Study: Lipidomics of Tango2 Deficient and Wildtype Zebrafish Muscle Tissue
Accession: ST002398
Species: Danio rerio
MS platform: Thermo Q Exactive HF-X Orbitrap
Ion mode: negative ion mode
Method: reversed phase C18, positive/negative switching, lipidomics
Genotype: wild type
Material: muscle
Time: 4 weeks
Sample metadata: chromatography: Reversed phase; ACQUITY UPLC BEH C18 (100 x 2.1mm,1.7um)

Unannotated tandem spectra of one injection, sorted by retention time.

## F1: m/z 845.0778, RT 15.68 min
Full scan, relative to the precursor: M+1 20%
164.0146 36
191.9014 34
246.2231 34
260.0601 35
845.0716 100

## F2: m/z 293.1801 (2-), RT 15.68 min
60.9393 1
60.9427 3
82.7546 1
92.9946 2
96.9592 48
119.2203 1
162.8388 1
216.9882 2
233.0040 2
242.9848 2
244.9842 2
252.9879 6
272.9965 7
293.1797 100

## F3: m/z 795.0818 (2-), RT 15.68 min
60.9380 78
81.7075 28
103.9141 28
104.2765 28
104.6997 30
122.4854 32
177.2813 30
177.3185 32
301.7049 57
795.0775 100

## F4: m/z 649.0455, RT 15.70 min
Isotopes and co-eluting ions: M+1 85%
74.9858 1
88.0773 1
213.0150 3
215.9322 6
215.9587 6
327.0075 1
347.0132 2
367.0148 1
387.0245 3
409.7771 1
435.0218 21
521.0182 2
538.5311 1
580.0476 3
629.0375 3
649.0461 100

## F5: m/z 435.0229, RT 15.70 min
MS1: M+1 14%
50.9024 1
60.9419 1
60.9449 1
215.9028 1
215.9356 4
215.9668 1
301.7057 2
327.0050 2
347.0126 2
354.9831 1
367.0171 1
374.9902 2
395.0024 1
415.0160 2
435.0234 100

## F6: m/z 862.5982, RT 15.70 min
60.9386 77
60.9416 44
64.0936 33
68.0497 34
79.9227 36
90.9232 37
193.0887 41
208.9984 32
213.0147 100
322.8252 38
451.7026 39
581.5400 42
701.5559 54
701.6774 76

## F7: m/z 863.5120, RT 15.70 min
140.9013 21
213.0142 56
218.9217 100
269.0221 19
330.7575 21
550.9921 22
580.0610 22
668.4272 22

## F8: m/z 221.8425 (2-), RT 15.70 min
52.6630 1
53.7430 1
60.5912 1
67.8348 1
99.9249 1
100.9323 1
115.9193 1
118.8992 1
121.0285 2
134.8939 1
141.8676 1
147.9012 1
154.9919 1
160.8417 1
161.8940 1
162.8387 18
165.9136 1
176.8366 8
176.9043 1
177.0336 1
177.9126 1
202.8872 1
203.8319 2
203.8760 1
204.8836 2
218.9012 1
218.9270 2
219.8463 1
221.8425 100

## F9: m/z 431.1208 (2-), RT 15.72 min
50.9660 2
53.2638 3
57.0085 6
60.5874 5
61.6180 3
61.9546 2
69.6642 3
75.2246 3
79.7581 3
80.9534 3
171.0559 6
173.0582 41
174.1781 3
199.0374 62
209.6264 2
211.0691 5
219.0999 13
231.0110 4
231.0752 100
279.7407 3
351.0002 4
390.9927 12
411.0000 9
431.1161 20

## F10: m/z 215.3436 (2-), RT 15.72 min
52.5346 2
53.1813 2
115.9197 3
116.9949 4
122.8935 4
125.8725 100
126.8801 8
127.8695 4
128.9950 9
153.1279 5
157.8627 26
158.9380 3
159.0420 7
166.9923 14
169.6188 3
171.1028 4
182.8589 24
194.9875 30
195.0072 6
197.1186 5
219.1049 11

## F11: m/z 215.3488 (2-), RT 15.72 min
60.8535 4
60.8564 7
65.0756 3
71.7138 4
76.0086 3
105.8278 3
122.8937 4
125.8725 100
126.8799 7
128.9949 7
135.2509 3
153.1280 4
157.8624 29
159.0424 8
164.9947 4
166.9929 16
167.0088 4
182.8593 28
192.1006 3
194.9875 28
195.0057 7
197.1182 6
236.1968 3

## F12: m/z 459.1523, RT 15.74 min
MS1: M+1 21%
218.9866 8
245.0909 100
438.9962 2
459.1528 32
